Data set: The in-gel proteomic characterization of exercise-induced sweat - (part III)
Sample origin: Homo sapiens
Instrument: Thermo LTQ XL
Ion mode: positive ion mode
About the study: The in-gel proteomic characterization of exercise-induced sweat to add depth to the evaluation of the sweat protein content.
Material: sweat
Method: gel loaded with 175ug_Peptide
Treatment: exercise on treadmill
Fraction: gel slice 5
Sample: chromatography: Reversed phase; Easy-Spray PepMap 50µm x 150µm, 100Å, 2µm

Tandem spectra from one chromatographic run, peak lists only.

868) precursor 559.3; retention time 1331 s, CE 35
```text
(219.1, 3)
(258.1, 3)
(318.4, 2)
(386.3, 3)
(440.2, 13)
(444.9, 11)
(464.9, 12)
(465.9, 8)
(472.5, 4)
(479.4, 7)
(482.1, 5)
(485.2, 2)
(486.5, 2)
(497.0, 4)
(499.3, 100)
(500.6, 4)
(511.3, 2)
(512.7, 3)
(513.8, 4)
(515.0, 4)
(517.6, 9)
(520.9, 7)
(522.6, 10)
(523.5, 3)
(524.1, 6)
(528.4, 3)
(530.1, 3)
(535.2, 4)
(538.9, 10)
(540.9, 67)
(541.8, 26)
(542.6, 7)
(549.8, 4)
```

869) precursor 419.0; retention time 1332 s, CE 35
```text
(275.0, 2)
(288.9, 2)
(305.0, 6)
(313.0, 6)
(322.3, 2)
(324.8, 17)
(328.2, 5)
(330.1, 4)
(342.8, 4)
(345.0, 2)
(347.0, 4)
(358.5, 3)
(360.8, 3)
(364.9, 2)
(373.0, 2)
(375.0, 5)
(376.0, 4)
(378.0, 2)
(381.0, 2)
(382.1, 2)
(383.0, 7)
(384.1, 4)
(388.9, 4)
(390.2, 3)
(391.1, 3)
(399.1, 5)
(400.1, 22)
(401.0, 100)
(402.3, 3)
(403.1, 10)
(419.1, 3)
```

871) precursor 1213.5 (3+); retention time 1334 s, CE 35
```text
(675.9, 10)
(678.3, 9)
(704.2, 9)
(849.1, 9)
(854.5, 11)
(876.7, 22)
(949.6, 17)
(950.6, 10)
(1126.9, 10)
(1159.7, 13)
(1161.8, 9)
(1165.2, 21)
(1178.0, 9)
(1183.6, 11)
(1184.9, 31)
(1186.7, 14)
(1187.5, 21)
(1189.8, 15)
(1192.3, 14)
(1193.5, 100)
(1195.0, 15)
(1195.9, 47)
(1198.9, 59)
(1199.6, 37)
(1245.7, 11)
(1250.1, 9)
(1319.0, 14)
(1327.3, 12)
(1336.9, 14)
(1350.5, 20)
(1363.2, 22)
(1371.4, 36)
(1450.3, 20)
(1505.0, 11)
(1715.7, 11)
(1737.3, 9)
```

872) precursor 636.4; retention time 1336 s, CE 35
```text
(349.3, 3)
(395.4, 6)
(462.4, 7)
(501.0, 3)
(505.2, 2)
(508.4, 100)
(521.8, 12)
(523.0, 4)
(540.9, 2)
(541.9, 9)
(542.8, 6)
(559.2, 3)
(565.1, 2)
(572.8, 4)
(574.6, 3)
(576.0, 3)
(588.0, 2)
(590.1, 2)
(591.1, 3)
(592.0, 5)
(592.8, 3)
(597.9, 3)
(599.2, 3)
(599.9, 14)
(601.0, 4)
(606.1, 4)
(607.3, 4)
(608.0, 2)
(615.9, 4)
(617.1, 6)
(617.8, 31)
(618.6, 29)
(619.4, 6)
(620.4, 2)
```

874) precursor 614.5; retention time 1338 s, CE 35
```text
(197.1, 5)
(224.0, 3)
(337.3, 7)
(355.3, 12)
(373.2, 7)
(440.3, 8)
(450.3, 9)
(468.2, 37)
(485.5, 4)
(486.4, 15)
(499.0, 5)
(499.9, 21)
(500.9, 8)
(516.0, 3)
(517.3, 5)
(519.8, 10)
(520.9, 16)
(552.0, 6)
(554.2, 13)
(555.0, 4)
(567.2, 4)
(569.2, 14)
(571.0, 10)
(571.9, 6)
(572.8, 7)
(576.0, 13)
(577.9, 20)
(578.8, 10)
(584.4, 7)
(590.1, 4)
(593.8, 7)
(595.1, 16)
(595.9, 100)
(596.7, 50)
(597.4, 11)
(605.0, 10)
```

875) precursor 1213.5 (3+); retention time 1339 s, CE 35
```text
(726.4, 22)
(738.6, 17)
(787.1, 24)
(848.5, 20)
(949.4, 47)
(984.7, 17)
(1012.8, 31)
(1022.8, 20)
(1077.5, 20)
(1097.3, 32)
(1105.8, 21)
(1116.6, 18)
(1128.9, 30)
(1151.4, 21)
(1168.1, 33)
(1169.5, 17)
(1177.5, 23)
(1180.9, 25)
(1184.6, 36)
(1185.3, 69)
(1187.2, 42)
(1189.8, 31)
(1193.0, 100)
(1194.3, 46)
(1195.6, 95)
(1199.2, 18)
(1296.1, 28)
(1318.8, 30)
(1325.1, 15)
(1327.7, 25)
(1334.0, 21)
(1350.2, 19)
(1362.8, 18)
(1441.6, 40)
(1523.6, 17)
(1560.3, 22)
```

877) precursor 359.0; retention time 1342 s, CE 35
```text
(249.2, 2)
(259.0, 3)
(264.9, 4)
(268.0, 4)
(269.1, 4)
(270.1, 4)
(271.2, 4)
(279.2, 3)
(285.0, 3)
(288.5, 2)
(300.8, 3)
(302.1, 2)
(314.2, 3)
(315.0, 5)
(315.9, 3)
(317.7, 4)
(320.9, 2)
(323.0, 4)
(327.1, 5)
(330.3, 5)
(331.1, 3)
(338.9, 7)
(340.2, 11)
(341.0, 100)
(341.9, 11)
(343.0, 4)
(359.0, 6)
```

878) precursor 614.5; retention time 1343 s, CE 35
```text
(197.2, 7)
(337.3, 12)
(338.2, 6)
(355.3, 13)
(373.3, 7)
(440.4, 6)
(450.4, 9)
(468.5, 36)
(477.7, 5)
(478.8, 5)
(486.3, 20)
(499.7, 26)
(500.7, 9)
(510.6, 4)
(517.3, 6)
(519.1, 8)
(520.0, 18)
(520.9, 11)
(541.7, 4)
(551.9, 6)
(554.9, 11)
(560.0, 6)
(568.0, 5)
(569.0, 5)
(570.0, 18)
(571.0, 9)
(577.8, 19)
(578.9, 8)
(583.8, 5)
(586.0, 7)
(587.0, 5)
(594.1, 12)
(595.7, 100)
(596.8, 73)
(598.3, 12)
(604.8, 8)
```

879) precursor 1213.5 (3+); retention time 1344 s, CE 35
```text
(875.3, 10)
(877.3, 30)
(1056.6, 20)
(1081.3, 18)
(1105.7, 12)
(1142.1, 13)
(1149.6, 12)
(1152.4, 18)
(1170.2, 20)
(1173.1, 12)
(1177.2, 20)
(1178.6, 13)
(1181.8, 18)
(1184.9, 42)
(1187.2, 25)
(1189.6, 24)
(1190.7, 14)
(1191.9, 21)
(1193.5, 100)
(1194.8, 32)
(1195.8, 56)
(1197.0, 10)
(1199.3, 87)
(1249.7, 10)
(1263.6, 11)
(1270.3, 14)
(1363.0, 19)
(1371.1, 11)
(1371.9, 30)
(1432.8, 11)
(1450.0, 10)
(1451.1, 13)
(1588.4, 18)
(1616.0, 11)
(1631.8, 16)
(1833.0, 10)
```

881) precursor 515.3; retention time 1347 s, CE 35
```text
(175.1, 33)
(214.1, 4)
(225.2, 8)
(242.0, 32)
(257.3, 35)
(271.3, 11)
(274.1, 14)
(341.1, 19)
(367.4, 7)
(368.3, 5)
(379.0, 4)
(382.3, 5)
(385.2, 5)
(400.8, 13)
(402.1, 8)
(418.8, 4)
(420.8, 14)
(421.9, 8)
(455.4, 9)
(456.5, 4)
(469.0, 7)
(470.0, 8)
(471.0, 7)
(472.0, 6)
(473.5, 8)
(474.4, 4)
(479.0, 7)
(480.3, 47)
(481.4, 31)
(486.7, 5)
(494.7, 7)
(495.5, 9)
(496.4, 9)
(497.0, 100)
(498.3, 81)
(515.7, 4)
```

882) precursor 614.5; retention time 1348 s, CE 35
```text
(197.2, 6)
(327.4, 4)
(337.2, 8)
(338.2, 4)
(355.4, 13)
(373.3, 6)
(440.3, 9)
(450.4, 11)
(468.3, 37)
(478.1, 6)
(486.4, 24)
(499.9, 21)
(501.1, 7)
(511.2, 4)
(519.8, 14)
(520.9, 12)
(540.2, 4)
(546.8, 4)
(554.5, 19)
(567.7, 8)
(570.0, 6)
(571.1, 5)
(572.4, 6)
(575.7, 9)
(577.9, 28)
(578.7, 8)
(586.0, 4)
(587.0, 4)
(587.8, 4)
(593.9, 12)
(595.3, 19)
(596.0, 100)
(596.9, 39)
(598.2, 4)
(605.4, 4)
(614.7, 6)
```

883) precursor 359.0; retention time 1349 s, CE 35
```text
(212.2, 2)
(258.8, 7)
(264.9, 6)
(269.2, 2)
(270.1, 5)
(271.1, 4)
(287.2, 3)
(314.5, 3)
(315.1, 7)
(316.1, 4)
(317.9, 6)
(323.0, 5)
(323.9, 2)
(327.0, 5)
(329.0, 4)
(330.4, 4)
(331.4, 3)
(337.1, 3)
(338.9, 5)
(340.4, 33)
(341.0, 100)
(342.0, 11)
(356.8, 2)
(358.9, 12)
```

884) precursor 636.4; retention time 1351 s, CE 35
```text
(395.4, 7)
(462.5, 7)
(490.5, 3)
(499.9, 7)
(501.1, 3)
(508.3, 100)
(521.9, 20)
(523.0, 9)
(542.0, 5)
(542.8, 10)
(558.4, 3)
(559.8, 5)
(571.9, 4)
(573.1, 4)
(574.1, 3)
(576.8, 5)
(578.5, 3)
(589.6, 3)
(590.8, 6)
(592.0, 5)
(592.9, 7)
(597.9, 3)
(599.3, 3)
(600.0, 14)
(600.9, 4)
(604.7, 3)
(605.7, 4)
(608.5, 5)
(615.8, 12)
(617.3, 17)
(617.9, 55)
(618.7, 30)
(619.7, 5)
(626.4, 4)
(627.5, 3)
(636.7, 3)
```

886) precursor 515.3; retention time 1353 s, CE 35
```text
(158.1, 9)
(175.2, 43)
(225.1, 9)
(242.1, 41)
(257.2, 64)
(274.1, 15)
(323.2, 8)
(325.2, 9)
(341.2, 17)
(367.1, 12)
(368.2, 9)
(385.2, 15)
(400.9, 19)
(401.9, 12)
(402.8, 8)
(420.3, 7)
(421.0, 23)
(421.9, 19)
(438.4, 12)
(443.1, 7)
(454.9, 11)
(469.1, 7)
(470.0, 10)
(470.8, 15)
(471.7, 8)
(473.5, 9)
(478.0, 13)
(478.9, 14)
(480.4, 41)
(481.4, 38)
(494.8, 10)
(496.1, 15)
(496.8, 100)
(497.5, 56)
(498.3, 97)
(505.7, 7)
```

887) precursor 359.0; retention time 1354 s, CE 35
```text
(264.9, 4)
(269.0, 3)
(270.1, 5)
(313.2, 4)
(314.4, 3)
(315.1, 3)
(316.2, 2)
(317.8, 4)
(320.9, 2)
(327.1, 6)
(331.0, 3)
(339.0, 4)
(340.9, 100)
(341.9, 6)
(342.9, 3)
(358.8, 4)
```

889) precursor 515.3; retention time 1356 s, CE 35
```text
(175.2, 27)
(225.2, 6)
(242.0, 17)
(257.1, 40)
(271.4, 7)
(274.3, 7)
(341.1, 11)
(367.4, 4)
(368.3, 6)
(379.2, 3)
(382.1, 4)
(385.2, 6)
(400.8, 10)
(402.0, 11)
(420.8, 10)
(421.9, 11)
(438.9, 8)
(443.5, 3)
(455.6, 3)
(463.3, 4)
(469.0, 5)
(470.0, 4)
(470.9, 8)
(471.8, 6)
(473.9, 3)
(478.6, 4)
(479.3, 7)
(480.3, 21)
(481.3, 27)
(485.1, 3)
(494.8, 8)
(496.8, 100)
(497.7, 41)
(498.4, 58)
(499.5, 6)
(506.4, 5)
```

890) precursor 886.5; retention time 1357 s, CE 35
```text
(325.3, 9)
(340.2, 8)
(513.4, 33)
(514.4, 10)
(558.3, 37)
(618.5, 8)
(636.5, 7)
(653.4, 7)
(672.6, 15)
(723.6, 9)
(740.3, 13)
(750.0, 9)
(752.9, 8)
(753.7, 11)
(771.8, 59)
(772.7, 15)
(790.7, 13)
(792.4, 11)
(811.2, 7)
(812.5, 8)
(824.6, 9)
(826.0, 9)
(826.8, 13)
(839.9, 11)
(842.5, 11)
(849.7, 24)
(850.5, 17)
(851.5, 13)
(852.3, 8)
(859.0, 16)
(861.8, 11)
(866.1, 12)
(867.6, 74)
(868.4, 100)
(869.5, 21)
(871.0, 10)
```

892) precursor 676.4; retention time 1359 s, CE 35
```text
(258.2, 5)
(276.3, 5)
(389.4, 4)
(515.3, 4)
(540.1, 5)
(540.9, 6)
(549.0, 4)
(561.9, 39)
(563.1, 7)
(578.5, 6)
(579.8, 8)
(580.5, 7)
(582.0, 15)
(583.0, 10)
(599.7, 5)
(602.0, 5)
(612.8, 7)
(622.4, 7)
(629.2, 5)
(629.9, 5)
(631.0, 10)
(632.1, 5)
(634.3, 5)
(638.0, 5)
(639.5, 11)
(640.2, 21)
(641.1, 5)
(645.8, 10)
(655.6, 9)
(656.5, 11)
(657.8, 100)
(658.6, 66)
(659.5, 8)
(660.4, 5)
(666.0, 8)
(668.0, 8)
```

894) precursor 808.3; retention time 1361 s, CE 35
```text
(513.4, 5)
(634.4, 6)
(644.2, 8)
(661.4, 6)
(665.8, 5)
(671.8, 7)
(680.2, 6)
(693.7, 46)
(694.7, 6)
(698.4, 5)
(712.5, 6)
(714.0, 6)
(717.1, 5)
(723.0, 7)
(727.7, 5)
(747.9, 7)
(748.7, 7)
(749.7, 6)
(757.9, 6)
(761.7, 18)
(764.0, 13)
(766.6, 7)
(771.5, 20)
(772.4, 15)
(774.5, 6)
(778.3, 8)
(780.5, 10)
(781.3, 6)
(786.2, 5)
(787.1, 12)
(788.2, 12)
(789.7, 100)
(790.5, 89)
(791.5, 6)
(792.8, 7)
(798.0, 9)
```

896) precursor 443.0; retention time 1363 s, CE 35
```text
(156.0, 6)
(178.1, 2)
(200.0, 34)
(232.0, 13)
(234.0, 4)
(265.1, 32)
(266.0, 100)
(266.9, 3)
(323.1, 15)
(333.9, 3)
(336.0, 15)
(348.9, 6)
(367.0, 2)
(384.1, 2)
(399.0, 2)
(406.8, 4)
(424.4, 15)
(425.2, 29)
(426.1, 39)
(427.2, 3)
(442.7, 3)
```

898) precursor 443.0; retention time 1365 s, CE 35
```text
(155.9, 7)
(178.0, 2)
(200.0, 34)
(232.0, 9)
(234.1, 3)
(264.9, 28)
(265.9, 100)
(267.0, 4)
(323.0, 15)
(324.2, 2)
(334.0, 3)
(336.1, 11)
(348.9, 3)
(384.1, 3)
(399.1, 3)
(402.0, 2)
(406.9, 3)
(422.7, 3)
(424.1, 9)
(425.0, 26)
(426.0, 45)
(427.0, 3)
```

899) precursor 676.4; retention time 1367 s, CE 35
```text
(502.4, 11)
(507.1, 8)
(530.5, 7)
(540.0, 8)
(541.0, 14)
(549.1, 7)
(561.1, 8)
(561.9, 50)
(563.0, 10)
(578.8, 13)
(579.8, 11)
(581.8, 31)
(582.9, 26)
(585.7, 7)
(589.6, 7)
(594.2, 7)
(601.0, 10)
(612.9, 14)
(615.0, 8)
(616.4, 12)
(618.2, 7)
(629.8, 20)
(630.9, 9)
(632.0, 12)
(637.6, 20)
(638.9, 8)
(639.8, 50)
(640.7, 19)
(646.0, 18)
(655.9, 29)
(657.3, 69)
(658.1, 100)
(659.0, 78)
(660.5, 8)
(667.0, 13)
(676.7, 15)
```

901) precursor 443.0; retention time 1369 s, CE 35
```text
(156.0, 5)
(178.1, 4)
(200.0, 34)
(232.0, 11)
(234.1, 3)
(265.0, 29)
(266.0, 100)
(267.0, 3)
(323.0, 16)
(333.9, 3)
(336.0, 9)
(348.9, 3)
(349.9, 3)
(352.1, 2)
(384.1, 4)
(407.0, 4)
(422.9, 2)
(424.2, 10)
(425.1, 29)
(426.0, 42)
(442.8, 3)
```

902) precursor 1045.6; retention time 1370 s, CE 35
```text
(365.0, 3)
(390.1, 3)
(391.2, 4)
(408.4, 3)
(521.1, 6)
(584.5, 5)
(634.3, 3)
(680.7, 4)
(698.5, 5)
(741.1, 6)
(741.8, 5)
(749.6, 3)
(758.5, 19)
(809.3, 4)
(828.7, 4)
(845.5, 7)
(871.6, 3)
(908.5, 4)
(930.6, 3)
(931.8, 3)
(961.6, 3)
(972.0, 4)
(984.7, 5)
(985.5, 4)
(997.5, 5)
(1001.8, 22)
(1008.8, 6)
(1009.4, 5)
(1010.5, 9)
(1011.8, 4)
(1014.9, 6)
(1015.7, 23)
(1021.0, 3)
(1025.3, 5)
(1027.5, 100)
(1028.6, 32)
```

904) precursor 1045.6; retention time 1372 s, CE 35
```text
(359.4, 4)
(391.1, 8)
(407.1, 4)
(408.2, 6)
(520.8, 4)
(521.4, 6)
(680.4, 3)
(698.5, 5)
(707.4, 4)
(741.5, 8)
(758.5, 24)
(766.8, 4)
(793.7, 4)
(810.4, 5)
(827.5, 7)
(828.6, 5)
(845.2, 5)
(915.1, 3)
(930.7, 12)
(932.2, 5)
(935.3, 4)
(967.7, 4)
(979.5, 7)
(980.5, 4)
(983.8, 10)
(985.5, 4)
(997.7, 8)
(998.6, 5)
(1000.8, 7)
(1001.6, 32)
(1009.4, 26)
(1010.7, 8)
(1015.6, 52)
(1026.9, 19)
(1027.6, 100)
(1028.6, 52)
```

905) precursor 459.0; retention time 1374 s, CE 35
```text
(232.0, 4)
(250.0, 21)
(265.0, 2)
(281.0, 6)
(329.2, 3)
(331.0, 12)
(338.0, 6)
(339.0, 32)
(344.0, 3)
(345.0, 3)
(350.2, 3)
(352.1, 76)
(353.0, 4)
(358.3, 4)
(364.9, 13)
(365.8, 3)
(368.1, 5)
(370.9, 2)
(382.9, 100)
(384.0, 3)
(384.6, 2)
(386.2, 3)
(397.1, 4)
(400.4, 2)
(401.0, 9)
(413.0, 4)
(414.9, 8)
(422.8, 10)
(424.9, 3)
(429.2, 3)
(439.0, 6)
(440.3, 15)
(441.0, 57)
(441.9, 39)
(444.9, 3)
(458.7, 9)
```

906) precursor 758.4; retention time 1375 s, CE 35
```text
(433.9, 5)
(472.1, 6)
(480.4, 5)
(489.4, 9)
(513.3, 4)
(548.4, 5)
(566.5, 6)
(601.2, 5)
(622.6, 7)
(641.4, 5)
(643.8, 33)
(644.8, 11)
(661.3, 8)
(678.7, 5)
(681.6, 6)
(694.3, 5)
(695.4, 5)
(696.5, 5)
(697.9, 6)
(698.6, 14)
(704.4, 4)
(705.2, 4)
(707.9, 4)
(710.0, 8)
(711.2, 5)
(712.8, 5)
(714.5, 28)
(721.7, 15)
(722.6, 13)
(723.6, 6)
(724.5, 5)
(728.4, 14)
(738.1, 10)
(739.4, 17)
(740.1, 100)
(741.2, 74)
```

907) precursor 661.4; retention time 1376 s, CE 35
```text
(245.2, 4)
(342.2, 4)
(359.2, 12)
(469.3, 5)
(472.3, 7)
(525.1, 11)
(546.8, 32)
(547.9, 4)
(566.7, 11)
(567.6, 6)
(569.9, 3)
(572.4, 6)
(582.4, 7)
(584.7, 4)
(590.3, 3)
(601.4, 4)
(608.3, 4)
(613.3, 4)
(615.4, 6)
(616.4, 9)
(617.4, 39)
(622.8, 7)
(624.6, 6)
(625.2, 17)
(626.4, 13)
(627.5, 8)
(630.0, 5)
(631.2, 9)
(640.9, 22)
(642.2, 12)
(642.8, 64)
(643.5, 100)
(644.3, 39)
(645.6, 4)
(651.7, 10)
(661.1, 5)
```

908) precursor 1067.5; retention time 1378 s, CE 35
```text
(806.3, 2)
(823.6, 4)
(867.5, 13)
(875.6, 5)
(881.4, 4)
(893.6, 11)
(911.6, 100)
(952.9, 4)
(976.0, 2)
(1002.2, 3)
(1005.4, 3)
(1007.2, 5)
(1007.8, 6)
(1019.6, 2)
(1021.0, 3)
(1022.6, 5)
(1023.6, 40)
(1031.6, 3)
(1032.6, 2)
(1037.4, 16)
(1040.1, 2)
(1046.5, 2)
(1048.1, 2)
(1048.9, 13)
(1049.7, 48)
(1050.8, 4)
```

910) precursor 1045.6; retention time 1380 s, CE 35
```text
(391.3, 4)
(480.2, 3)
(503.2, 3)
(521.2, 7)
(634.3, 7)
(652.5, 2)
(681.5, 2)
(698.5, 4)
(741.4, 11)
(758.5, 15)
(810.5, 3)
(827.6, 4)
(828.6, 5)
(845.6, 6)
(854.6, 3)
(930.8, 4)
(932.6, 3)
(948.8, 3)
(971.8, 2)
(980.6, 3)
(983.6, 6)
(984.9, 4)
(991.9, 2)
(993.0, 4)
(997.6, 9)
(1001.0, 4)
(1001.7, 22)
(1006.5, 3)
(1009.6, 8)
(1010.5, 9)
(1011.7, 3)
(1015.5, 34)
(1018.1, 2)
(1023.1, 2)
(1027.6, 100)
(1028.6, 38)
```

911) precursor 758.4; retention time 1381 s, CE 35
```text
(270.1, 7)
(480.1, 12)
(513.2, 6)
(549.3, 7)
(566.0, 11)
(567.2, 8)
(568.7, 6)
(602.4, 8)
(607.0, 6)
(622.0, 14)
(642.1, 7)
(643.7, 43)
(644.8, 24)
(661.7, 10)
(662.6, 6)
(663.7, 9)
(664.8, 8)
(680.6, 12)
(681.6, 7)
(694.6, 9)
(695.6, 6)
(696.4, 7)
(698.5, 29)
(706.2, 8)
(711.9, 15)
(712.7, 6)
(714.5, 35)
(721.9, 34)
(722.8, 21)
(723.7, 16)
(728.6, 18)
(738.0, 29)
(739.3, 30)
(740.0, 99)
(740.6, 92)
(741.5, 100)
```

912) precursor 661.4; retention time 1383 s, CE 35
```text
(359.2, 7)
(394.3, 4)
(452.3, 5)
(455.3, 4)
(472.3, 5)
(489.5, 4)
(525.0, 14)
(532.4, 5)
(546.4, 4)
(547.0, 23)
(564.2, 4)
(565.2, 4)
(566.4, 6)
(567.0, 11)
(567.9, 6)
(582.4, 5)
(583.3, 5)
(600.4, 6)
(601.7, 7)
(614.9, 7)
(616.6, 9)
(617.4, 27)
(619.6, 6)
(622.8, 4)
(625.1, 15)
(626.2, 16)
(627.4, 7)
(631.4, 5)
(641.0, 25)
(642.0, 8)
(642.9, 100)
(643.6, 69)
(644.5, 21)
(651.6, 7)
(652.4, 4)
(661.0, 4)
```

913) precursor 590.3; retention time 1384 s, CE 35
```text
(359.1, 14)
(472.1, 5)
(475.9, 19)
(477.0, 7)
(492.1, 6)
(493.0, 6)
(495.9, 21)
(497.0, 11)
(504.2, 5)
(505.0, 8)
(511.3, 7)
(513.8, 7)
(518.7, 5)
(527.0, 6)
(528.2, 8)
(531.1, 10)
(531.9, 5)
(543.6, 6)
(544.6, 10)
(546.3, 71)
(547.5, 5)
(551.8, 14)
(553.0, 8)
(553.8, 25)
(554.9, 24)
(556.6, 7)
(558.7, 7)
(559.8, 5)
(563.2, 7)
(569.9, 15)
(571.2, 18)
(572.1, 100)
(573.1, 86)
(574.2, 7)
(575.1, 8)
(580.9, 16)
```

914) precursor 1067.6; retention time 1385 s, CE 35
```text
(806.5, 3)
(823.6, 4)
(824.5, 3)
(849.5, 3)
(867.4, 20)
(881.7, 4)
(893.4, 17)
(911.5, 100)
(932.7, 4)
(949.1, 2)
(952.6, 4)
(967.5, 2)
(973.4, 3)
(985.6, 2)
(993.4, 4)
(1005.6, 10)
(1006.8, 6)
(1007.8, 15)
(1018.7, 2)
(1022.9, 7)
(1023.5, 44)
(1025.6, 4)
(1030.0, 2)
(1031.4, 6)
(1032.3, 3)
(1034.0, 2)
(1037.7, 18)
(1039.1, 2)
(1039.9, 5)
(1043.6, 3)
(1046.0, 4)
(1047.0, 6)
(1048.7, 17)
(1049.7, 59)
(1050.6, 5)
(1051.6, 2)
```

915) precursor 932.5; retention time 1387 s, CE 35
```text
(376.2, 4)
(391.4, 6)
(434.1, 4)
(503.5, 5)
(521.4, 6)
(590.1, 6)
(723.0, 9)
(731.8, 5)
(740.9, 5)
(741.5, 5)
(758.3, 8)
(758.9, 8)
(795.9, 12)
(809.4, 6)
(817.7, 34)
(818.5, 6)
(857.4, 6)
(871.2, 6)
(875.2, 6)
(884.2, 4)
(884.9, 6)
(885.8, 13)
(887.6, 11)
(888.6, 31)
(893.7, 8)
(894.8, 5)
(895.8, 18)
(897.3, 10)
(902.0, 5)
(902.6, 34)
(910.3, 8)
(911.7, 18)
(913.4, 27)
(914.4, 100)
(915.5, 26)
(918.0, 4)
```

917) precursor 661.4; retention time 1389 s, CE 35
```text
(342.2, 3)
(359.4, 3)
(434.0, 4)
(525.1, 7)
(527.9, 3)
(546.7, 15)
(559.1, 3)
(565.5, 3)
(566.7, 8)
(567.7, 8)
(573.2, 3)
(582.3, 7)
(583.3, 3)
(599.2, 4)
(601.4, 4)
(609.4, 4)
(615.0, 11)
(616.7, 3)
(617.5, 21)
(622.8, 3)
(623.7, 3)
(624.9, 10)
(625.6, 8)
(626.4, 8)
(627.4, 5)
(630.5, 5)
(631.5, 3)
(637.5, 2)
(640.9, 17)
(641.8, 3)
(642.4, 13)
(643.3, 100)
(644.5, 14)
(651.1, 5)
(652.1, 3)
(661.5, 3)
```

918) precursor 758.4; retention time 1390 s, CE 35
```text
(513.4, 9)
(549.0, 11)
(622.3, 8)
(623.7, 5)
(639.7, 6)
(643.8, 32)
(644.8, 12)
(654.2, 5)
(661.9, 7)
(663.9, 10)
(680.5, 5)
(681.3, 11)
(684.1, 7)
(693.9, 8)
(694.9, 8)
(697.7, 7)
(698.6, 17)
(704.3, 6)
(705.1, 6)
(711.7, 16)
(712.6, 6)
(713.4, 13)
(714.4, 26)
(716.6, 6)
(719.9, 9)
(721.9, 32)
(722.7, 16)
(727.4, 6)
(728.3, 16)
(737.4, 11)
(738.1, 12)
(739.1, 20)
(739.8, 80)
(740.6, 100)
(741.6, 62)
(748.7, 8)
```

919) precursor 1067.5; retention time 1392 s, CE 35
```text
(806.6, 3)
(838.6, 2)
(849.5, 5)
(867.4, 16)
(881.4, 5)
(893.5, 17)
(911.5, 100)
(930.7, 2)
(932.9, 5)
(952.8, 8)
(963.8, 4)
(967.5, 2)
(977.4, 3)
(993.7, 3)
(994.8, 2)
(996.6, 4)
(1005.4, 7)
(1006.7, 3)
(1007.5, 9)
(1013.3, 3)
(1019.6, 5)
(1023.6, 41)
(1028.4, 3)
(1031.5, 10)
(1032.5, 2)
(1034.5, 4)
(1037.0, 4)
(1037.7, 9)
(1040.1, 3)
(1046.4, 3)
(1048.8, 18)
(1049.6, 49)
(1050.6, 4)
```

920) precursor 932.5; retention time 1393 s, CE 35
```text
(521.3, 8)
(722.5, 9)
(741.5, 14)
(758.5, 12)
(759.3, 11)
(796.9, 8)
(799.5, 9)
(817.7, 39)
(818.6, 10)
(856.0, 10)
(868.6, 9)
(871.6, 12)
(872.5, 11)
(875.3, 14)
(877.0, 9)
(878.1, 10)
(879.0, 11)
(884.9, 8)
(885.8, 11)
(886.8, 8)
(888.5, 30)
(893.8, 8)
(894.8, 17)
(895.8, 35)
(896.6, 16)
(897.6, 19)
(899.0, 12)
(902.5, 55)
(903.5, 10)
(904.6, 12)
(907.6, 9)
(911.8, 17)
(913.8, 68)
(914.6, 100)
(915.4, 25)
(919.8, 8)
```

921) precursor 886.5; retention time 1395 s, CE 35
```text
(324.9, 8)
(513.4, 25)
(540.5, 9)
(558.4, 42)
(618.5, 8)
(636.4, 12)
(671.9, 13)
(672.7, 18)
(705.5, 7)
(724.3, 9)
(727.7, 8)
(740.6, 8)
(749.9, 13)
(750.5, 11)
(758.4, 13)
(771.8, 59)
(772.9, 15)
(789.7, 9)
(791.7, 9)
(798.1, 11)
(826.2, 12)
(827.2, 11)
(839.4, 9)
(840.0, 15)
(841.6, 13)
(842.7, 9)
(848.6, 18)
(849.9, 47)
(855.5, 17)
(856.5, 13)
(858.7, 12)
(866.1, 16)
(867.0, 14)
(867.8, 100)
(868.6, 55)
(869.5, 29)
```
